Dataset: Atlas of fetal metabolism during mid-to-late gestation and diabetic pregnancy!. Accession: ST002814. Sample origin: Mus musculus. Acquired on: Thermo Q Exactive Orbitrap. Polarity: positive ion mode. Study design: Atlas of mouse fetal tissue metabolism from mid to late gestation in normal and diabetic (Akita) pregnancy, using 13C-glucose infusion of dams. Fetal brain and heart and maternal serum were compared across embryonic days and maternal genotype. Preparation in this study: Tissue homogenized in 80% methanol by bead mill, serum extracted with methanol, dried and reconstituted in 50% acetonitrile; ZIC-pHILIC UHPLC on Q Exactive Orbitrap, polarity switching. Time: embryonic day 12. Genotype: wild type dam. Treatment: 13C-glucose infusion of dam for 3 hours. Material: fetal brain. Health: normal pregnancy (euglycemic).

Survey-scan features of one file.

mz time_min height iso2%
220.132 3.15 4.3e4 -
173.080 3.15 2.9e4 -
280.214 3.15 2.7e4 -
98.023 3.15 2.5e4 -
294.242 3.15 2.4e4 -
229.081 3.15 2.0e4 -
186.123 3.15 1.9e4 -
189.148 3.15 1.9e4 -
196.117 3.15 1.5e4 -
220.032 3.21 1.3e5 -
324.090 3.21 7.0e4 -
282.323 3.21 6.2e4 -
134.081 3.21 4.2e4 -
245.117 3.21 2.3e4 -
234.123 3.21 2.3e4 -
74.061 3.21 2.1e4 -
223.125 3.21 2.0e4 -
212.116 3.21 1.4e4 -
258.073 3.26 1.4e5 -
461.209 3.26 1.0e5 -
453.186 3.26 8.1e4 -
221.115 3.26 6.0e4 -
312.129 3.26 5.5e4 -
390.222 3.26 3.9e4 -
232.061 3.26 3.7e4 -
264.081 3.26 2.8e4 -
401.246 3.26 2.7e4 -
128.953 3.26 1.8e4 -
104.059 3.26 1.6e4 -
220.095 3.31 2.7e4 -
156.998 3.31 2.7e4 -
150.112 3.31 2.3e4 -
203.110 3.31 2.3e4 -
220.106 3.37 1.2e5 -
113.035 3.37 6.2e4 -
220.103 3.37 3.9e4 -
479.190 3.37 3.8e4 -
256.117 3.37 2.3e4 -
434.037 3.37 1.7e4 -
277.094 3.37 1.3e4 -
220.083 3.42 1.3e5 -
220.073 3.42 3.4e4 -
220.161 3.42 2.9e4 -
273.120 3.42 2.7e4 -
257.112 3.42 2.1e4 -
220.135 3.42 2.1e4 -
182.048 3.42 1.9e4 -
167.045 3.42 1.9e4 -
272.116 3.42 1.3e4 -
202.107 3.47 2.1e5 -
220.108 3.47 1.2e5 -
220.205 3.47 1.0e5 -
184.096 3.47 8.9e4 -
182.056 3.47 4.8e4 -
274.164 3.47 3.4e4 -
237.195 3.47 2.9e4 -
271.113 3.47 2.4e4 -
175.107 3.47 1.6e4 -
191.102 3.47 1.5e4 -
269.100 3.47 1.4e4 -
139.050 3.52 3.9e4 -
314.090 3.52 1.5e4 -
146.072 3.52 1.4e4 -
127.015 3.52 1.4e4 -
90.055 3.57 7.0e4 -
342.201 3.57 4.5e4 -
171.076 3.57 3.7e4 -
178.053 3.57 2.4e4 -
245.095 3.57 2.2e4 -
155.045 3.57 2.0e4 -
276.125 3.57 2.0e4 -
218.054 3.57 1.9e4 -
220.071 3.57 1.8e4 -
169.085 3.57 1.6e4 -
145.069 3.57 1.5e4 -
427.154 3.57 1.5e4 -
114.055 3.63 2.0e5 -
135.075 3.63 3.9e4 -
242.112 3.63 3.0e4 -
234.982 3.63 2.8e4 -
218.174 3.63 2.0e4 -
262.143 3.63 1.6e4 -
446.069 3.63 1.6e4 -
151.111 3.63 1.4e4 -
168.032 3.68 1.1e5 -
220.201 3.68 6.0e4 -
220.150 3.68 5.8e4 -
212.174 3.68 5.6e4 -
137.059 3.68 4.8e4 -
192.086 3.68 3.7e4 -
355.171 3.68 3.1e4 -
185.059 3.68 2.9e4 -
190.014 3.68 2.5e4 -
259.111 3.68 2.4e4 -
236.112 3.68 1.9e4 -
169.122 3.68 1.8e4 -
200.091 3.68 1.8e4 -
170.039 3.68 1.6e4 -
182.102 3.68 1.5e4 -
224.127 3.68 1.2e4 -
205.118 3.68 1.2e4 -
423.083 3.68 1.2e4 -
215.138 3.73 1.2e5 -
146.081 3.73 1.1e5 -
258.169 3.73 1.1e5 -
142.086 3.73 4.6e4 -
276.195 3.73 4.0e4 -
128.070 3.73 3.5e4 -
136.044 3.73 2.6e4 -
186.076 3.73 2.3e4 -
347.148 3.73 2.2e4 -
365.206 3.73 2.0e4 -
173.092 3.73 1.9e4 -
200.164 3.73 1.9e4 -
126.022 3.73 1.7e4 -
401.101 3.73 1.6e4 -
240.170 3.73 1.1e4 -
333.175 3.79 4.8e4 -
154.990 3.79 4.8e4 -
114.034 3.79 4.6e4 -
210.133 3.79 3.8e4 -
218.102 3.79 3.8e4 -
228.268 3.79 3.4e4 -
146.117 3.79 2.9e4 -
114.070 3.79 2.2e4 -
302.138 3.79 2.2e4 -
302.304 3.79 2.0e4 -
218.127 3.79 1.8e4 -
196.016 3.79 1.8e4 -
300.120 3.79 1.5e4 -
166.061 3.84 1.3e5 -
115.087 3.84 4.1e4 -
189.113 3.84 2.9e4 -
136.048 3.84 2.8e4 -
141.065 3.84 2.6e4 -
114.062 3.84 2.4e4 -
227.124 3.84 2.1e4 -
227.211 3.84 1.5e4 -
171.099 3.84 1.4e4 -
189.087 3.84 1.3e4 -
156.065 3.84 1.3e4 -
246.144 3.84 1.3e4 -
385.195 3.90 1.2e5 -
103.054 3.90 6.5e4 -
325.153 3.90 6.4e4 -
152.037 3.90 6.2e4 -
180.032 3.90 5.6e4 -
248.169 3.90 4.8e4 -
212.065 3.90 4.6e4 -
115.063 3.90 4.2e4 -
271.273 3.90 3.3e4 -
326.145 3.90 3.2e4 -
152.056 3.90 3.0e4 -
212.114 3.90 2.9e4 -
218.172 3.90 2.6e4 -
262.192 3.90 2.2e4 -
211.996 3.90 2.1e4 -
136.079 3.90 2.1e4 -
198.043 3.90 1.8e4 -
624.209 3.90 1.8e4 -
394.187 3.90 1.7e4 -
169.133 3.90 1.7e4 -
300.288 3.90 1.4e4 -
404.217 3.95 1.5e5 -
237.086 3.95 1.4e5 -
166.106 3.95 1.4e5 -
212.062 3.95 1.3e5 -
212.105 3.95 9.3e4 -
413.122 3.95 9.0e4 -
166.057 3.95 7.1e4 -
166.077 3.95 6.3e4 -
215.094 3.95 5.5e4 -
447.357 3.95 5.2e4 -
166.097 3.95 5.0e4 -
181.052 3.95 4.5e4 -
207.112 3.95 4.1e4 -
136.021 3.95 3.9e4 -
91.054 3.95 2.7e4 -
114.070 3.95 2.7e4 -
213.159 3.95 1.8e4 -
215.102 3.95 1.8e4 -
99.055 3.95 1.7e4 -
218.224 3.95 1.7e4 -
248.063 3.95 1.5e4 -
208.063 3.95 1.5e4 -
171.120 3.95 1.4e4 -
129.066 3.95 1.4e4 -
393.200 3.95 1.3e4 -
333.110 3.95 1.2e4 -
104.059 3.95 1.2e4 -
226.107 3.95 1.2e4 -
248.163 3.95 1.2e4 -
188.068 4.00 1.8e5 -
167.083 4.00 1.4e5 -
212.059 4.00 1.2e5 -
210.050 4.00 1.1e5 25
212.084 4.00 1.1e5 -
149.059 4.00 1.0e5 -
118.065 4.00 8.9e4 -
190.086 4.00 6.3e4 -
